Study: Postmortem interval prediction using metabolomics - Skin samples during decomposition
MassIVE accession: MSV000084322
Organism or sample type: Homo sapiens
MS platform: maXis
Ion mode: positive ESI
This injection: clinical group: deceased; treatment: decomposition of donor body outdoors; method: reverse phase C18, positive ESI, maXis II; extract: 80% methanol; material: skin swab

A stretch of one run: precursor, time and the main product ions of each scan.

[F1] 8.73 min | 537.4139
537.411/100.0
285.246/22.3
535.395/12.8
257.213/9.8
107.085/9.1
181.150/9.1
285.009/8.9
535.430/8.6
255.146/8.5
337.079/8.3
337.244/8.3
177.132/8.0
201.174/7.7
241.204/7.7

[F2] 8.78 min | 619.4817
199.168/100.0
227.203/85.3
255.230/44.1
171.138/36.8
283.255/26.6
228.197/23.9
617.451/19.9
617.504/19.6
616.516/18.9
172.139/18.5
200.170/18.3
284.269/17.5
603.465/14.8
333.170/13.0

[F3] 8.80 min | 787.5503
787.555/100.0
785.563/14.3
784.583/10.4
784.530/8.0
283.255/5.1
341.017/4.8
783.564/4.0
199.175/3.8
783.513/3.2
501.298/2.9
114.059/2.7
291.218/2.6
521.352/2.6
349.270/2.6

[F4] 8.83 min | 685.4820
685.478/100.0
227.205/5.4
213.149/5.0
683.494/5.0
99.080/4.9
109.069/4.5
420.317/4.2
256.223/3.9
95.083/3.9
227.168/3.9
433.265/3.7
239.178/3.6
295.190/3.4
307.275/3.4

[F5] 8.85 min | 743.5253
743.519/100.0
117.092/20.6
741.460/13.8
99.084/13.4
741.521/13.3
740.497/9.1
227.186/7.8
330.244/7.8
495.396/7.8
175.109/7.7
215.144/7.7
441.276/7.7
286.207/7.6
115.070/6.8

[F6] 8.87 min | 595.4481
595.447/100.0
313.199/12.2
297.249/5.4
195.095/5.0
275.143/4.8
314.198/4.5
409.334/4.3
593.479/4.1
297.231/4.0
163.115/3.9
227.191/3.9
276.172/3.9
93.069/3.8
294.178/3.7

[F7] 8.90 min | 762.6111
226.218/100.0
254.247/75.2
227.222/24.2
255.210/22.3
227.209/21.6
760.545/12.8
255.237/10.8
282.282/10.7
193.106/10.3
227.138/10.0
177.099/9.1
199.190/9.0
241.186/8.5
254.199/8.3

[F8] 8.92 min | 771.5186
771.517/100.0
184.080/21.0
769.562/19.5
768.561/19.1
117.090/18.4
430.294/17.4
344.335/14.1
228.193/12.6
113.039/12.4
769.517/12.2
229.186/12.0
234.104/10.7
755.610/10.7
501.310/10.3

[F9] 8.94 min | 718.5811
226.215/100.0
718.579/45.6
254.242/34.3
227.218/13.7
255.251/12.0
198.187/11.7
226.170/9.5
282.280/9.2
255.219/8.8
256.233/7.4
536.399/6.7
715.533/6.6
227.182/6.1
534.276/4.7

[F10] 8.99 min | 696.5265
233.179/100.0
279.235/82.0
694.494/82.0
371.244/78.6
175.137/77.5
229.175/75.2
677.380/66.3
493.360/62.9
278.228/61.8
205.193/59.5
668.976/58.4
255.236/53.9
368.333/53.9
413.347/52.8

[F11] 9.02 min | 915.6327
227.197/100.0
915.630/96.5
228.200/31.5
233.171/30.3
283.267/26.2
367.356/23.9
603.357/21.0
913.703/20.1
285.271/17.8
233.038/17.5
199.140/16.3
301.289/16.0
139.083/15.2
101.097/14.6

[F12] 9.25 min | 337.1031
337.106/100.0
282.281/2.9

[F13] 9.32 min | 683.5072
173.154/100.0
231.195/72.0
115.110/56.0
291.219/44.0
81.035/41.8
233.174/35.3
681.566/27.3
121.101/25.8
117.097/25.4
291.164/24.4
414.283/22.9
99.085/21.8
290.736/21.8
249.213/21.5

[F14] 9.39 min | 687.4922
173.148/100.0
117.087/34.6
175.136/27.5
115.113/25.5
81.034/25.3
231.195/24.4
249.209/17.1
176.146/16.8
173.109/16.6
369.267/16.6
685.509/16.1
243.165/16.0
685.460/15.8
227.194/14.7

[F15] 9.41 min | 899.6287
899.640/100.0
227.200/17.6
255.236/7.1
228.207/6.5
312.304/4.8
229.201/3.6
703.427/3.6
895.687/3.6
896.696/3.6
227.168/3.2
283.252/3.2
201.167/3.1
303.223/3.1
293.027/2.9

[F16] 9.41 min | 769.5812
256.235/100.0
227.200/80.3
255.232/67.1
228.201/61.8
769.587/61.8
229.204/45.7
257.235/44.8
258.237/12.2
230.213/11.7
226.216/8.9
256.181/7.4
284.262/6.1
765.624/5.4
201.164/5.1

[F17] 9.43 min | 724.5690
724.565/100.0
227.204/4.5
283.246/2.1
256.236/2.1
529.441/1.6
608.424/1.5
496.349/1.5
154.123/1.5
284.251/1.5
255.240/1.4
443.228/1.4
201.007/1.3
256.199/1.3
240.211/1.3

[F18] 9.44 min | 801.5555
801.566/100.0
799.593/6.7
545.393/6.0
799.552/5.4
171.107/5.1
633.043/4.1
602.399/4.1
312.992/3.8
440.216/3.8
799.483/3.7
798.646/3.6
416.331/3.5
462.323/3.5
631.866/3.5

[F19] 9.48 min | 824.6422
255.231/100.0
227.199/91.1
824.639/26.8
256.240/23.5
311.292/22.7
228.199/17.4
171.139/15.0
763.594/12.7
283.263/9.3
199.172/8.3
172.138/7.4
229.211/6.5
171.115/5.6
764.562/4.7

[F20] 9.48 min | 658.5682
226.215/100.0
282.276/59.4
283.263/42.3
254.249/33.6
227.203/20.6
227.224/19.8
656.514/9.0
655.495/7.7
284.266/6.5
399.227/6.3
284.286/5.9
255.246/5.5
283.132/5.2
420.305/4.9

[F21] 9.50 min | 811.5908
811.590/100.0
255.227/16.5
256.228/10.5
227.199/9.8
531.358/5.9
807.589/4.2
809.745/4.2
115.117/3.8
490.275/3.4
519.330/3.4
808.619/3.4
311.297/3.4
707.446/3.2
342.870/2.9

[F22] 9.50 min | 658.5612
283.262/100.0
226.219/57.5
282.281/45.3
255.233/45.1
227.201/38.0
284.267/27.7
254.247/25.6
310.313/20.0
637.457/19.5
311.294/19.3
254.206/16.9
557.130/15.7
656.529/15.5
145.104/14.8

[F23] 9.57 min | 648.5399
227.199/100.0
255.230/97.9
648.537/62.9
256.237/15.4
228.205/7.6
337.109/6.9
228.167/5.7
283.262/4.5
646.531/3.4
280.261/3.0
257.230/2.8
227.125/2.8
202.161/2.6
349.207/2.5

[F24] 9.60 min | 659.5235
659.514/100.0
657.491/20.8
283.264/19.6
656.514/14.3
321.249/8.6
339.281/6.5
132.104/6.3
468.395/4.3
227.203/4.2
377.234/4.2
340.298/4.0
363.285/4.0
370.218/3.6
281.247/3.5

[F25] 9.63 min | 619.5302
601.536/100.0
601.497/70.5
617.528/49.5
602.533/46.2
173.132/41.5
325.262/37.1
617.468/36.7
279.231/35.6
339.256/31.3
263.230/30.2
319.186/29.1
169.114/26.6
283.262/26.6
351.292/25.5

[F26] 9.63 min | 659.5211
657.510/100.0
659.514/76.2
319.228/21.0
656.506/13.2
283.248/7.6
321.245/6.8
283.281/6.4
309.270/5.7
657.353/5.7
656.434/5.6
284.277/5.3
375.257/5.1
328.846/4.9
283.216/4.7

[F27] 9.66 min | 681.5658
365.135/100.0
679.482/76.1
679.513/66.6
337.085/43.5
366.143/32.4
155.107/18.8
425.287/18.1
679.418/16.7
371.925/16.2
338.056/15.9
369.285/15.7
95.088/14.9
401.226/14.9
400.286/14.1

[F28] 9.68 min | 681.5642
681.561/100.0
365.132/21.8
679.515/17.3
283.262/6.8
679.448/5.9
663.473/5.1
337.105/4.8
233.101/4.4
366.133/4.1
171.098/3.8
293.201/3.4
227.133/3.1
338.101/3.1
367.109/3.1

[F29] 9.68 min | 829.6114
827.595/100.0
827.657/55.6
826.604/30.0
826.651/28.0
601.386/23.9
233.177/21.1
825.559/20.4
228.212/19.9
512.343/16.7
195.149/14.6
256.238/14.6
227.205/14.1
826.545/13.1
349.255/12.7

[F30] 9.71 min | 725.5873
725.590/100.0
723.549/14.4
723.489/7.3
115.112/4.5
536.966/4.2
721.594/3.9
117.094/3.6
174.132/3.5
666.430/3.4
284.257/3.3
339.273/3.3
253.174/3.2
327.198/3.2
308.270/3.0
